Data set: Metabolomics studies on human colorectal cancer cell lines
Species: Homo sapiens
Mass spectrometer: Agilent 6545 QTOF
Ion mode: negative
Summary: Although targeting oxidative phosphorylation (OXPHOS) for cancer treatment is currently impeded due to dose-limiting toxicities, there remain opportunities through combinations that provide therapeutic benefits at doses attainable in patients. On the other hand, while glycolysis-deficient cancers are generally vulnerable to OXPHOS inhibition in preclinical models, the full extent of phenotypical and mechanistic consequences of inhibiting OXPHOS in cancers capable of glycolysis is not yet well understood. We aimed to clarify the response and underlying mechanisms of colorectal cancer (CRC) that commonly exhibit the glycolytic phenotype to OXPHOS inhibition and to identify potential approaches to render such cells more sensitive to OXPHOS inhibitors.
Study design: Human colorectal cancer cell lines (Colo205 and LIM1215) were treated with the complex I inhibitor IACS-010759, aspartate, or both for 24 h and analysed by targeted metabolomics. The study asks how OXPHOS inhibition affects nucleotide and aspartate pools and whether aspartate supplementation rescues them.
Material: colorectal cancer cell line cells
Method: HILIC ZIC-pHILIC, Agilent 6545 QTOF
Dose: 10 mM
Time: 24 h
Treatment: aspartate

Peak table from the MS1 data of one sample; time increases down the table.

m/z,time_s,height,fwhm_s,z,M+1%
231.005,1413,2.0e3,21,-,-
258.940,1414,5.3e3,55,-,-
196.921,1415,4.3e3,14,1,18
294.899,1415,4.1e3,103,-,-
418.099,1415,2.5e3,16,-,-
259.921,1415,2.1e3,45,-,-
139.014,1416,2.4e3,17,-,-
257.929,1416,2.3e3,5,-,-
331.001,1416,2.3e3,31,-,-
169.098,1417,2.0e3,14,-,-
336.920,1418,2.0e3,16,-,-
178.910,1420,2.1e3,52,-,-
132.923,1422,3.6e3,133,-,-
352.098,1422,3.2e3,4,-,-
603.988,1422,2.3e3,9,-,-
78.978,1424,3.2e3,52,-,-
241.964,1424,2.3e3,101,-,-
242.979,1425,2.3e3,28,-,-
188.998,1426,2.2e3,65,-,-
199.954,1426,2.1e3,105,-,-
178.907,1428,2.3e3,5,-,-
444.972,1430,2.0e3,17,-,-
352.880,1430,2.0e3,11,-,-
406.925,1432,2.2e3,30,-,-
336.920,1432,2.1e3,5,-,-
189.032,1432,2.0e3,23,-,-
245.917,1436,2.1e3,153,-,-
156.960,1437,3.7e3,11,-,-
100.934,1438,4.4e3,135,-,-
242.961,1438,4.3e3,391,-,-
163.988,1439,3.1e3,49,-,-
293.890,1441,2.8e3,43,-,-
603.986,1442,2.4e3,12,-,-
274.884,1442,9.2e3,66,-,-
352.881,1443,2.0e3,4,-,-
234.940,1444,3.0e3,4,-,-
118.942,1444,2.8e3,5,-,-
257.925,1444,2.4e3,28,-,-
350.881,1444,5.6e3,5,-,-
114.947,1446,4.3e3,57,-,-
198.971,1447,6.5e3,565,-,-
197.975,1447,2.0e3,23,-,-
273.903,1448,7.5e3,28,-,-
156.947,1448,7.0e3,41,-,-
144.976,1448,2.0e3,4,-,-
96.990,1448,4.9e3,7,-,-
352.859,1449,3.5e3,70,1,33
159.908,1450,5.0e3,56,-,-
177.912,1450,4.1e3,47,-,-
233.942,1450,4.0e3,27,-,-
234.941,1450,2.7e3,5,-,-
242.979,1450,2.0e3,30,-,-
178.894,1450,3.7e3,55,-,-
197.906,1450,3.0e3,32,-,-
313.951,1450,2.6e3,15,-,-
117.942,1451,8.0e3,55,-,-
177.896,1451,7.9e3,55,-,-
351.861,1451,3.6e3,53,-,-
159.892,1452,8.6e3,63,-,-
1037.927,1452,4.2e3,55,-,-
310.921,1452,3.4e3,7,-,-
178.909,1452,2.9e3,56,-,-
270.907,1453,2.4e3,31,-,-
350.881,1453,6.0e3,30,-,-
270.888,1453,4.4e3,66,-,-
428.839,1453,2.7e3,21,-,-
192.927,1455,9.0e3,62,-,-
273.902,1457,8.5e3,16,-,-
174.901,1457,2.7e3,55,-,-
114.934,1458,7.8e3,53,-,-
417.095,1459,7.1e3,9,-,-
1115.904,1459,4.7e3,128,-,-
435.105,1459,2.4e3,26,-,-
257.924,1460,2.4e3,22,-,-
118.930,1461,4.8e3,51,-,-
302.927,1463,2.2e3,134,-,-
258.940,1466,3.7e3,11,-,-
197.975,1469,2.2e3,23,-,-
1116.905,1469,1.9e3,70,-,-
239.158,1470,2.9e3,72,-,-
408.923,1470,2.6e3,7,-,-
326.031,1471,2.5e3,11,-,-
418.098,1473,2.6e3,42,-,-
198.970,1476,6.7e3,7,-,-
112.937,1476,6.1e3,12,-,-
147.029,1476,2.0e3,57,-,-
411.112,1478,2.0e3,7,-,-
352.098,1478,2.5e3,15,-,-
326.036,1478,2.4e3,9,-,-
268.010,1479,2.0e3,19,-,-
112.951,1480,2.9e3,19,-,-
376.858,1482,2.3e3,68,-,-
436.109,1482,2.2e3,11,-,-
189.032,1482,2.6e3,28,-,-
156.961,1482,2.1e3,5,-,-
242.978,1483,2.2e3,26,-,-
314.886,1485,2.8e3,110,-,-
198.970,1486,7.0e3,4,-,-
434.097,1486,2.1e3,17,-,-
257.924,1488,2.3e3,20,-,-
197.974,1490,2.0e3,14,-,-
352.096,1490,2.2e3,8,-,-
418.099,1492,2.9e3,32,-,-
373.082,1492,2.4e3,48,-,-
116.982,1492,2.2e3,54,-,-
139.001,1492,2.1e3,24,-,-
342.024,1492,2.3e3,22,-,-
156.944,1494,2.4e3,9,-,-
86.011,1495,2.0e3,25,-,-
232.941,1496,5.0e3,8,-,-
197.974,1497,2.0e3,8,-,-
335.042,1497,2.0e3,6,-,-
370.884,1499,2.4e3,34,-,-
326.031,1499,2.8e3,41,-,-
89.000,1499,2.4e3,77,-,-
235.007,1499,2.1e3,35,-,-
330.921,1503,3.0e3,23,-,-
92.026,1503,2.3e3,7,-,-
314.908,1504,2.0e3,9,-,-
276.897,1505,2.0e3,17,-,-
198.959,1505,9.0e3,9,-,-
469.943,1505,2.4e3,74,-,-
159.908,1505,2.3e3,25,-,-
436.110,1507,3.3e3,8,-,-
197.972,1507,2.2e3,22,-,-
603.987,1507,2.2e3,9,-,-
139.001,1507,2.0e3,5,-,-
232.925,1508,5.9e3,4,-,-
145.098,1508,4.0e3,14,-,-
466.891,1508,3.3e3,20,-,-
177.896,1508,3.0e3,9,-,-
145.113,1509,2.1e3,20,-,-
488.874,1510,2.3e3,24,-,-
174.958,1511,2.6e3,5,-,-
242.979,1511,2.0e3,28,-,-
232.931,1512,6.4e3,28,-,-
198.968,1513,6.0e3,4,-,-
177.900,1514,2.3e3,4,-,-
198.954,1515,8.1e3,4,-,-
250.947,1516,6.4e3,140,-,-
466.891,1516,3.8e3,7,-,-
390.912,1516,2.1e3,7,-,-
189.031,1517,3.0e3,100,-,-
177.896,1517,2.6e3,13,-,-
373.082,1517,2.0e3,55,-,-
120.972,1520,4.9e3,168,-,-
120.988,1520,4.2e3,152,-,-
330.943,1520,2.4e3,11,-,-
254.918,1520,2.4e3,28,-,-
143.915,1520,2.1e3,16,-,-
250.966,1521,3.2e3,123,-,-
389.913,1521,2.5e3,16,-,-
232.926,1522,6.4e3,10,-,-
239.157,1522,2.8e3,11,-,-
273.904,1522,2.5e3,3,-,-
418.099,1523,2.1e3,5,-,-
326.030,1524,3.0e3,25,-,-
122.968,1524,2.2e3,48,-,-
566.842,1524,2.0e3,60,-,-
329.946,1526,2.2e3,37,-,-
174.971,1526,2.1e3,34,-,-
198.954,1527,8.9e3,10,-,-
173.973,1531,2.2e3,25,-,-
344.061,1532,2.5e3,16,-,-
448.865,1533,2.0e3,16,-,-
189.034,1534,2.0e3,8,-,-
335.040,1535,2.7e3,27,-,-
174.959,1535,2.1e3,7,-,-
370.880,1535,2.1e3,5,-,-
197.962,1536,3.0e3,5,-,-
254.919,1536,2.0e3,38,-,-
198.960,1537,8.8e3,28,-,-
330.923,1538,4.3e3,99,-,-
177.896,1538,2.1e3,8,-,-
418.098,1539,2.1e3,5,-,-
492.861,1540,2.3e3,49,-,-
302.928,1541,2.1e3,4,-,-
436.109,1542,4.1e3,14,-,-
566.847,1542,2.2e3,14,-,-
1047.903,1542,2.2e3,179,-,-
335.036,1544,2.0e3,6,2,49
198.968,1544,6.6e3,12,-,-
330.925,1545,4.1e3,5,-,-
417.095,1546,8.4e3,18,-,-
344.062,1546,2.9e3,9,-,-
326.034,1546,2.2e3,7,-,-
174.955,1547,2.8e3,38,-,-
197.965,1548,2.6e3,6,-,-
426.077,1549,2.6e3,71,-,-
330.942,1549,2.4e3,8,-,-
199.953,1549,2.1e3,22,-,-
288.971,1552,2.2e3,16,-,-
111.009,1553,2.6e3,80,-,-
509.877,1555,2.9e3,87,-,-
432.896,1557,2.6e3,77,-,-
197.959,1557,2.5e3,5,-,-
173.973,1557,2.0e3,15,-,-
191.036,1558,6.5e3,140,-,-
139.003,1558,2.0e3,5,-,-
196.909,1559,4.2e3,18,-,-
